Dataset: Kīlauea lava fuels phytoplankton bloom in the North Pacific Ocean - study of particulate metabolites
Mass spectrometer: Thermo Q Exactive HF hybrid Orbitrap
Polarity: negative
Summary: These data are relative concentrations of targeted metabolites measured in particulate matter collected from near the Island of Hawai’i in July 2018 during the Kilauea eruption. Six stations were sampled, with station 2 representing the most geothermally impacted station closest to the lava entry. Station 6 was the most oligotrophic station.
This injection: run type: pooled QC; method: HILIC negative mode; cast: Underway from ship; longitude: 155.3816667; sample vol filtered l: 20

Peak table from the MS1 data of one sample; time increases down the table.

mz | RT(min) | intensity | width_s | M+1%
130.7778 | 10.78 | 2.9e4 | 18 | -
198.9539 | 10.80 | 2.1e5 | 63 | -
123.9483 | 10.80 | 1.2e5 | 13 | -
125.9454 | 10.80 | 1.1e5 | 15 | -
303.9801 | 10.80 | 8.2e4 | 10 | -
499.6574 | 10.80 | 7.7e4 | 18 | -
694.6686 | 10.80 | 6.6e4 | 6 | -
106.9217 | 10.80 | 6.3e4 | 13 | -
95.9191 | 10.80 | 5.1e4 | 35 | -
127.9424 | 10.80 | 5.0e4 | 13 | -
692.6713 | 10.80 | 5.0e4 | 4 | -
490.4901 | 10.80 | 3.8e4 | 9 | -
257.1147 | 10.80 | 3.3e4 | 4 | -
89.9685 | 10.81 | 3.0e5 | 13 | -
74.9390 | 10.81 | 2.3e5 | 19 | -
144.9690 | 10.81 | 1.9e5 | 12 | -
197.9727 | 10.81 | 1.9e5 | 13 | -
328.4847 | 10.81 | 1.1e5 | 8 | -
99.9247 | 10.81 | 1.1e5 | 28 | -
251.0775 | 10.81 | 1.0e5 | 7 | -
165.0397 | 10.81 | 9.7e4 | 6 | -
108.9187 | 10.81 | 7.3e4 | 13 | -
409.9867 | 10.81 | 6.7e4 | 6 | -
242.1036 | 10.81 | 5.5e4 | 52 | -
500.3229 | 10.81 | 5.3e4 | 13 | -
357.9821 | 10.81 | 4.6e4 | 8 | -
299.9861 | 10.81 | 3.9e4 | 13 | -
211.0822 | 10.81 | 3.0e4 | 8 | -
356.9835 | 10.83 | 9.2e4 | 9 | -
301.1407 | 10.83 | 8.9e4 | 11 | -
301.9831 | 10.83 | 8.3e4 | 11 | -
464.9870 | 10.83 | 7.6e4 | 18 | -
462.9897 | 10.83 | 7.5e4 | 12 | -
118.0499 | 10.83 | 7.1e4 | 7 | -
197.9576 | 10.83 | 5.9e4 | 18 | -
246.9824 | 10.83 | 5.0e4 | 16 | -
784.0054 | 10.83 | 4.8e4 | 6 | -
345.1309 | 10.84 | 1.9e5 | 7 | 22
258.7643 | 10.84 | 1.1e5 | 50 | -
130.5037 | 10.84 | 7.0e4 | 5 | -
128.5155 | 10.84 | 5.7e4 | 7 | -
292.8918 | 10.86 | 3.2e5 | 3 | -
233.9243 | 10.86 | 2.3e5 | 4 | -
268.9019 | 10.86 | 1.9e5 | 4 | -
256.7673 | 10.86 | 1.9e5 | 55 | -
163.0428 | 10.86 | 1.7e5 | 10 | -
140.9181 | 10.86 | 1.6e5 | 40 | -
234.9211 | 10.86 | 1.2e5 | 4 | -
254.7703 | 10.86 | 1.1e5 | 20 | -
130.0864 | 10.86 | 5.1e4 | 6 | -
252.9419 | 10.86 | 4.4e4 | 38 | -
216.0360 | 10.86 | 3.6e4 | 10 | -
190.8765 | 10.87 | 2.1e5 | 3 | -
138.9201 | 10.87 | 1.8e5 | 44 | -
209.9340 | 10.87 | 1.2e5 | 5 | -
189.8801 | 10.87 | 1.0e5 | 4 | -
332.9164 | 10.87 | 1.0e5 | 6 | -
130.0401 | 10.87 | 6.1e4 | 20 | -
136.8907 | 10.89 | 3.5e5 | 6 | -
162.8417 | 10.89 | 3.2e5 | 4 | -
168.9159 | 10.89 | 2.6e5 | 5 | -
83.0239 | 10.89 | 2.5e5 | 12 | -
176.8361 | 10.89 | 2.3e5 | 3 | -
170.9131 | 10.89 | 2.2e5 | 5 | -
166.8348 | 10.89 | 1.1e5 | 4 | -
162.8383 | 10.89 | 8.2e4 | 4 | -
172.9104 | 10.89 | 7.1e4 | 4 | -
174.9534 | 10.89 | 5.0e4 | 6 | -
171.8308 | 10.90 | 2.9e5 | 5 | -
174.0766 | 10.90 | 2.3e5 | 10 | -
170.8326 | 10.90 | 1.9e5 | 14 | -
168.8356 | 10.90 | 1.7e5 | 5 | -
120.9538 | 10.90 | 1.7e5 | 29 | -
197.8076 | 10.90 | 1.6e5 | 4 | -
172.8298 | 10.90 | 1.3e5 | 10 | -
135.8938 | 10.90 | 1.2e5 | 6 | -
110.9334 | 10.90 | 1.1e5 | 13 | -
138.8592 | 10.90 | 1.0e5 | 11 | -
122.9510 | 10.90 | 9.7e4 | 6 | -
195.8106 | 10.90 | 9.4e4 | 5 | -
151.9504 | 10.90 | 7.6e4 | 25 | -
153.9476 | 10.90 | 5.3e4 | 8 | -
150.9496 | 10.92 | 2.3e5 | 24 | -
178.8146 | 10.92 | 1.8e5 | 26 | -
184.0068 | 10.92 | 1.7e5 | 60 | -
166.9273 | 10.92 | 1.4e5 | 11 | -
115.0390 | 10.92 | 1.4e5 | 8 | -
152.9469 | 10.92 | 1.3e5 | 32 | -
96.9761 | 10.92 | 1.1e5 | 7 | -
235.0823 | 10.92 | 1.0e5 | 8 | -
208.9402 | 10.92 | 8.2e4 | 28 | -
260.9808 | 10.92 | 8.2e4 | 6 | -
180.8124 | 10.92 | 7.4e4 | 16 | -
210.9381 | 10.92 | 6.7e4 | 23 | -
173.8281 | 10.92 | 6.5e4 | 6 | -
152.9260 | 10.92 | 6.1e4 | 5 | -
209.9417 | 10.92 | 5.4e4 | 6 | -
134.9809 | 10.93 | 2.0e5 | 11 | -
93.0334 | 10.93 | 1.7e5 | 14 | -
131.0353 | 10.93 | 1.5e5 | 5 | -
145.0511 | 10.93 | 1.5e5 | 7 | -
171.0669 | 10.93 | 1.1e5 | 8 | -
157.0510 | 10.93 | 8.5e4 | 13 | -
149.0712 | 10.93 | 7.7e4 | 10 | -
105.0447 | 10.93 | 6.8e4 | 7 | -
168.9245 | 10.93 | 5.9e4 | 8 | -
112.9982 | 10.93 | 5.6e4 | 35 | -
149.9618 | 10.93 | 4.6e4 | 5 | -
129.0183 | 10.95 | 1.4e5 | 8 | -
112.9845 | 10.95 | 6.8e4 | 67 | -
222.9697 | 10.95 | 4.7e4 | 20 | -
159.0662 | 10.95 | 4.6e4 | 10 | -
60.8695 | 10.96 | 2.2e5 | 7 | -
132.0557 | 10.96 | 1.4e5 | 10 | -
91.0290 | 10.96 | 1.1e5 | 6 | -
92.0243 | 10.96 | 1.1e5 | 9 | -
120.0557 | 10.96 | 5.6e4 | 13 | -
208.9497 | 10.96 | 5.3e4 | 6 | -
61.1146 | 10.98 | 3.0e5 | 7 | -
61.0016 | 10.98 | 1.8e5 | 9 | -
88.0393 | 10.98 | 1.3e5 | 10 | -
84.0079 | 10.98 | 8.7e4 | 24 | -
125.0054 | 10.98 | 7.0e4 | 7 | -
72.9919 | 10.98 | 6.3e4 | 16 | -
258.9827 | 10.98 | 6.0e4 | 8 | -
95.9566 | 10.98 | 4.8e4 | 8 | -
60.8696 | 10.99 | 2.9e5 | 5 | -
154.0615 | 10.99 | 1.1e5 | 10 | -
221.0665 | 10.99 | 9.0e4 | 8 | -
233.1545 | 10.99 | 5.1e4 | 18 | -
91.0581 | 11.01 | 2.7e5 | 8 | -
61.0169 | 11.01 | 1.3e5 | 8 | -
195.0507 | 11.01 | 9.3e4 | 5 | -
60.9668 | 11.01 | 7.2e4 | 9 | -
239.1130 | 11.01 | 4.0e4 | 17 | -
89.0232 | 11.03 | 8.3e4 | 52 | -
96.9534 | 11.03 | 6.5e4 | 15 | -
95.9750 | 11.04 | 1.4e5 | 8 | -
283.6296 | 11.04 | 6.5e4 | 34 | -
249.9880 | 11.04 | 5.0e4 | 6 | -
130.0273 | 11.06 | 1.2e5 | 8 | -
60.9788 | 11.06 | 8.5e4 | 4 | -
87.0076 | 11.06 | 8.4e4 | 15 | -
127.0252 | 11.06 | 8.2e4 | 6 | -
129.0547 | 11.06 | 4.1e4 | 13 | -
60.8693 | 11.07 | 2.4e5 | 4 | -
60.9565 | 11.07 | 1.4e5 | 13 | -
176.8167 | 11.07 | 1.1e5 | 29 | -
199.1698 | 11.07 | 5.2e4 | 7 | -
227.7324 | 11.09 | 9.0e4 | 13 | -
284.2684 | 11.09 | 6.2e4 | 13 | -
135.9818 | 11.09 | 5.7e4 | 13 | -
165.0399 | 11.09 | 5.6e4 | 10 | -
213.0737 | 11.10 | 2.1e5 | 14 | -
117.0183 | 11.10 | 5.8e4 | 13 | -
60.9797 | 11.12 | 7.5e4 | 13 | -
318.0964 | 11.12 | 7.1e4 | 5 | -
208.9495 | 11.12 | 6.8e4 | 9 | -
148.1123 | 11.12 | 4.8e4 | 14 | -
71.0126 | 11.13 | 3.4e5 | 9 | -
61.0270 | 11.13 | 1.5e5 | 29 | -
60.9740 | 11.13 | 7.7e4 | 13 | -
242.0799 | 11.13 | 7.4e4 | 7 | -
111.0189 | 11.13 | 7.4e4 | 24 | -
120.0557 | 11.13 | 6.5e4 | 9 | -
130.0401 | 11.13 | 6.3e4 | 9 | -
230.9550 | 11.13 | 4.9e4 | 9 | -
65.0132 | 11.15 | 1.5e5 | 7 | -
171.0058 | 11.15 | 1.1e5 | 12 | -
163.0614 | 11.15 | 7.2e4 | 10 | -
256.2365 | 11.15 | 6.9e4 | 17 | -
95.0239 | 11.15 | 6.3e4 | 6 | -
292.0727 | 11.15 | 5.5e4 | 6 | -
157.0002 | 11.15 | 5.1e4 | 5 | -
107.0352 | 11.17 | 3.6e5 | 12 | -
109.0397 | 11.17 | 1.8e5 | 9 | -
145.0511 | 11.17 | 1.4e5 | 9 | -
82.0287 | 11.17 | 7.5e4 | 6 | -
82.0399 | 11.17 | 5.7e4 | 6 | -
142.9163 | 11.18 | 1.5e5 | 25 | -
61.0168 | 11.18 | 1.3e5 | 8 | -
60.9668 | 11.18 | 9.6e4 | 17 | -
103.9884 | 11.18 | 6.9e4 | 30 | -
105.0446 | 11.18 | 6.8e4 | 9 | -
133.0510 | 11.18 | 6.7e4 | 6 | -
152.0346 | 11.18 | 6.4e4 | 26 | -
168.9245 | 11.18 | 6.3e4 | 9 | -
136.0507 | 11.18 | 6.2e4 | 9 | -
98.0236 | 11.18 | 5.7e4 | 8 | -
264.9432 | 11.18 | 5.1e4 | 7 | -
246.0575 | 11.20 | 6.6e4 | 13 | -
129.0547 | 11.21 | 4.7e4 | 6 | -
132.0557 | 11.23 | 2.2e5 | 9 | -
118.0401 | 11.23 | 1.0e5 | 15 | -
149.9618 | 11.23 | 5.5e4 | 15 | -
171.1383 | 11.24 | 7.8e4 | 14 | -
129.0183 | 11.26 | 2.2e5 | 7 | -
77.9684 | 11.26 | 1.3e5 | 60 | -
61.0086 | 11.26 | 1.1e5 | 13 | -
85.0283 | 11.26 | 1.0e5 | 14 | -
270.0663 | 11.26 | 5.5e4 | 6 | -
228.0701 | 11.28 | 8.2e4 | 29 | -
138.0317 | 11.28 | 7.7e4 | 10 | -
150.9586 | 11.28 | 7.0e4 | 10 | -
82.9530 | 11.28 | 4.8e4 | 11 | -
128.0343 | 11.29 | 8.9e4 | 12 | -
239.1401 | 11.29 | 6.7e4 | 31 | -
114.9352 | 11.31 | 2.6e5 | 9 | -
249.9703 | 11.31 | 2.0e5 | 94 | -
61.0044 | 11.31 | 9.1e4 | 16 | -
213.7836 | 11.31 | 4.4e4 | 8 | -
175.0609 | 11.33 | 6.5e4 | 12 | -
61.0026 | 11.34 | 1.2e5 | 16 | -
129.0911 | 11.34 | 8.1e4 | 31 | -
211.0375 | 11.34 | 7.7e4 | 7 | -
135.9604 | 11.34 | 4.8e4 | 14 | -
101.0233 | 11.36 | 9.5e4 | 23 | -
284.2679 | 11.36 | 5.7e4 | 10 | -
137.9396 | 11.36 | 4.8e4 | 6 | -
109.0396 | 11.37 | 2.6e5 | 4 | -
61.0042 | 11.37 | 8.9e4 | 8 | -
185.0414 | 11.37 | 4.9e4 | 6 | -
350.8675 | 11.39 | 2.0e5 | 31 | -
168.0146 | 11.39 | 7.5e4 | 10 | -
111.0189 | 11.39 | 6.2e4 | 6 | -
127.0503 | 11.40 | 9.1e4 | 14 | -
103.0389 | 11.40 | 9.0e4 | 28 | -
104.9852 | 11.40 | 7.3e4 | 40 | -
305.0191 | 11.42 | 7.2e4 | 13 | -
61.1145 | 11.44 | 2.6e5 | 5 | -
194.9054 | 11.45 | 3.1e5 | 70 | -
60.8696 | 11.45 | 2.8e5 | 9 | -
191.0557 | 11.45 | 2.3e5 | 10 | -
122.0345 | 11.45 | 1.7e5 | 6 | -
61.0271 | 11.45 | 1.6e5 | 9 | -
120.0557 | 11.45 | 1.4e5 | 15 | -
130.0401 | 11.45 | 1.2e5 | 9 | -
227.7348 | 11.45 | 1.1e5 | 23 | -
60.9741 | 11.45 | 8.1e4 | 11 | -
87.0076 | 11.45 | 7.1e4 | 10 | -
147.0291 | 11.45 | 6.4e4 | 12 | -
134.9596 | 11.47 | 2.8e5 | 79 | -
214.0803 | 11.48 | 2.4e5 | 45 | -
529.2382 | 11.48 | 9.4e4 | 11 | -
84.0079 | 11.48 | 6.6e4 | 16 | -
325.0186 | 11.50 | 1.0e5 | 10 | -
241.0118 | 11.50 | 8.6e4 | 7 | -
174.9404 | 11.50 | 8.2e4 | 34 | -
347.0326 | 11.51 | 1.5e5 | 13 | -
307.0527 | 11.51 | 1.0e5 | 7 | -
161.0449 | 11.51 | 1.0e5 | 22 | -
195.0507 | 11.53 | 1.1e5 | 12 | -
116.9489 | 11.53 | 6.4e4 | 13 | -
178.0365 | 11.53 | 6.4e4 | 6 | -
107.0352 | 11.56 | 2.8e5 | 7 | -
145.0509 | 11.56 | 1.1e5 | 5 | -
82.0399 | 11.56 | 7.2e4 | 12 | -
136.9571 | 11.56 | 6.3e4 | 27 | -
147.0291 | 11.56 | 5.2e4 | 4 | -
252.8843 | 11.58 | 2.1e5 | 39 | -
213.0737 | 11.58 | 2.0e5 | 8 | -
321.0498 | 11.58 | 1.2e5 | 12 | -
60.9789 | 11.58 | 1.0e5 | 15 | -
173.9569 | 11.58 | 9.3e4 | 19 | -
227.7310 | 11.58 | 8.2e4 | 5 | -
187.0244 | 11.58 | 7.8e4 | 4 | -
129.0182 | 11.58 | 5.0e4 | 4 | -
210.9314 | 11.59 | 3.1e5 | 16 | -
96.9764 | 11.59 | 3.1e5 | 69 | -
287.1252 | 11.59 | 1.9e5 | 11 | -
170.9962 | 11.59 | 1.6e5 | 26 | -
390.1201 | 11.59 | 9.0e4 | 8 | -
209.9339 | 11.59 | 7.8e4 | 16 | -
139.0028 | 11.59 | 4.8e4 | 6 | -
61.1146 | 11.61 | 3.5e5 | 17 | -
71.0126 | 11.61 | 3.4e5 | 11 | -
331.1151 | 11.61 | 2.9e5 | 12 | -
375.1192 | 11.61 | 2.7e5 | 9 | -
87.0440 | 11.61 | 1.9e5 | 46 | -
423.0340 | 11.61 | 1.7e5 | 8 | -
421.0358 | 11.61 | 1.7e5 | 11 | -
232.9246 | 11.61 | 1.6e5 | 20 | -
111.0077 | 11.61 | 8.4e4 | 6 | -
288.9091 | 11.61 | 8.3e4 | 17 | -
330.8622 | 11.61 | 8.0e4 | 25 | -
152.9704 | 11.61 | 7.2e4 | 40 | -
114.9352 | 11.62 | 3.1e5 | 31 | -
399.1552 | 11.62 | 2.5e5 | 9 | -
388.1232 | 11.62 | 1.9e5 | 12 | -
286.9124 | 11.62 | 1.3e5 | 20 | -
363.0790 | 11.62 | 1.0e5 | 10 | -
254.8822 | 11.64 | 2.3e5 | 28 | -
355.1542 | 11.64 | 1.1e5 | 13 | -
61.0367 | 11.64 | 8.0e4 | 5 | -
433.1094 | 11.64 | 6.7e4 | 6 | -
171.1384 | 11.65 | 8.7e4 | 88 | -
283.6296 | 11.65 | 6.2e4 | 9 | -
256.2365 | 11.67 | 1.0e5 | 55 | -
166.0286 | 11.67 | 7.6e4 | 7 | -
152.0345 | 11.68 | 8.6e4 | 17 | -
284.2682 | 11.68 | 8.1e4 | 12 | -
172.9763 | 11.68 | 6.5e4 | 6 | -
61.0026 | 11.70 | 2.8e5 | 6 | -
132.0557 | 11.70 | 2.7e5 | 6 | -
96.9837 | 11.70 | 9.4e4 | 43 | -
228.0700 | 11.70 | 6.6e4 | 31 | -
332.8599 | 11.71 | 5.7e4 | 5 | -
78.9657 | 11.73 | 1.2e5 | 71 | -
174.9404 | 11.73 | 9.5e4 | 8 | -
117.9276 | 11.73 | 7.1e4 | 24 | -
150.9373 | 11.73 | 6.6e4 | 9 | -
148.1123 | 11.73 | 6.4e4 | 12 | -
208.9495 | 11.74 | 7.6e4 | 13 | -
112.9221 | 11.74 | 6.5e4 | 5 | -
129.0546 | 11.74 | 4.9e4 | 6 | -
60.9668 | 11.76 | 1.5e5 | 25 | -
92.0494 | 11.76 | 1.5e5 | 49 | -
61.0166 | 11.76 | 9.5e4 | 17 | -
103.9885 | 11.76 | 6.9e4 | 25 | -
166.0220 | 11.78 | 8.5e4 | 22 | -
133.0173 | 11.78 | 7.5e4 | 20 | -
93.0334 | 11.79 | 2.4e5 | 193 | -
212.8345 | 11.79 | 4.9e4 | 7 | -
227.7349 | 11.81 | 1.3e5 | 29 | -
60.9734 | 11.81 | 8.4e4 | 9 | -
94.9631 | 11.81 | 6.9e4 | 12 | -
284.2678 | 11.81 | 5.9e4 | 7 | -
104.0342 | 11.82 | 7.5e4 | 9 | -
147.0291 | 11.82 | 7.1e4 | 13 | -
208.9399 | 11.82 | 4.6e4 | 6 | -
109.0396 | 11.84 | 3.2e5 | 5 | -
91.0290 | 11.84 | 2.2e5 | 8 | -
74.0236 | 11.84 | 2.2e5 | 15 | -
118.0401 | 11.84 | 1.5e5 | 13 | -
176.9561 | 11.85 | 7.9e4 | 9 | -
111.0189 | 11.85 | 5.4e4 | 6 | -
61.0026 | 11.87 | 2.0e5 | 7 | -
441.1259 | 11.88 | 1.3e5 | 11 | -
60.9793 | 11.88 | 1.0e5 | 38 | -
84.0079 | 11.88 | 8.1e4 | 16 | -
117.0182 | 11.88 | 5.5e4 | 11 | -
61.0269 | 11.90 | 1.8e5 | 18 | -
149.9618 | 11.91 | 7.9e4 | 31 | -
114.9352 | 11.93 | 2.9e5 | 7 | -
61.0099 | 11.93 | 9.6e4 | 15 | -
176.8166 | 11.93 | 8.8e4 | 35 | -
166.9272 | 11.93 | 8.7e4 | 13 | -
174.8891 | 11.93 | 7.2e4 | 6 | -
199.1699 | 11.93 | 6.7e4 | 14 | -
283.6296 | 11.96 | 7.5e4 | 65 | -
75.0075 | 11.98 | 1.4e5 | 9 | -
61.0090 | 11.98 | 1.0e5 | 38 | -
140.9647 | 11.98 | 9.7e4 | 35 | -
211.2819 | 11.98 | 6.9e4 | 7 | -
98.0236 | 11.99 | 8.3e4 | 20 | -
270.0658 | 11.99 | 5.8e4 | 12 | -
212.8724 | 11.99 | 5.7e4 | 12 | -
167.8360 | 11.99 | 5.5e4 | 9 | -
114.9351 | 12.01 | 2.4e5 | 6 | -
103.9978 | 12.01 | 5.8e4 | 6 | -
136.8908 | 12.02 | 5.7e4 | 13 | -
61.0358 | 12.04 | 1.7e5 | 46 | -
208.9496 | 12.04 | 7.2e4 | 18 | -
223.7980 | 12.04 | 5.3e4 | 13 | -
61.0170 | 12.05 | 1.1e5 | 14 | -
129.0548 | 12.05 | 5.2e4 | 7 | -
92.0243 | 12.07 | 2.0e5 | 4 | -
131.0354 | 12.07 | 1.9e5 | 5 | -
139.0315 | 12.07 | 1.6e5 | 13 | -
171.0669 | 12.07 | 1.4e5 | 6 | -
391.0217 | 12.07 | 1.3e5 | 15 | -
176.9562 | 12.07 | 7.8e4 | 8 | -
152.9704 | 12.07 | 7.7e4 | 5 | -
132.0558 | 12.08 | 3.1e5 | 4 | -
145.0511 | 12.08 | 3.0e5 | 5 | -
68.0129 | 12.08 | 2.6e5 | 6 | -
91.0290 | 12.08 | 2.4e5 | 6 | -
148.0508 | 12.08 | 2.1e5 | 5 | -
118.0401 | 12.08 | 1.5e5 | 6 | -
134.0351 | 12.08 | 1.3e5 | 5 | -
81.0446 | 12.08 | 1.2e5 | 6 | -
157.0510 | 12.08 | 1.1e5 | 6 | -
105.0447 | 12.08 | 1.0e5 | 6 | -
103.0390 | 12.08 | 8.1e4 | 32 | -
111.0189 | 12.08 | 7.3e4 | 17 | -
284.2676 | 12.10 | 7.5e4 | 8 | -
114.9351 | 12.12 | 2.4e5 | 5 | -
61.0016 | 12.13 | 2.9e5 | 6 | -
147.0291 | 12.13 | 9.6e4 | 19 | -
61.1146 | 12.15 | 3.4e5 | 13 | -
60.8703 | 12.15 | 3.1e5 | 19 | -
134.0463 | 12.15 | 9.3e4 | 8 | -
84.0079 | 12.15 | 8.5e4 | 17 | -
214.0806 | 12.16 | 2.5e5 | 36 | -
157.1226 | 12.18 | 1.9e5 | 221 | -
174.9405 | 12.19 | 8.8e4 | 43 | -
199.1698 | 12.21 | 6.2e4 | 7 | -
188.0561 | 12.21 | 5.9e4 | 6 | -
87.0076 | 12.21 | 5.6e4 | 6 | -
228.0700 | 12.22 | 9.0e4 | 20 | -
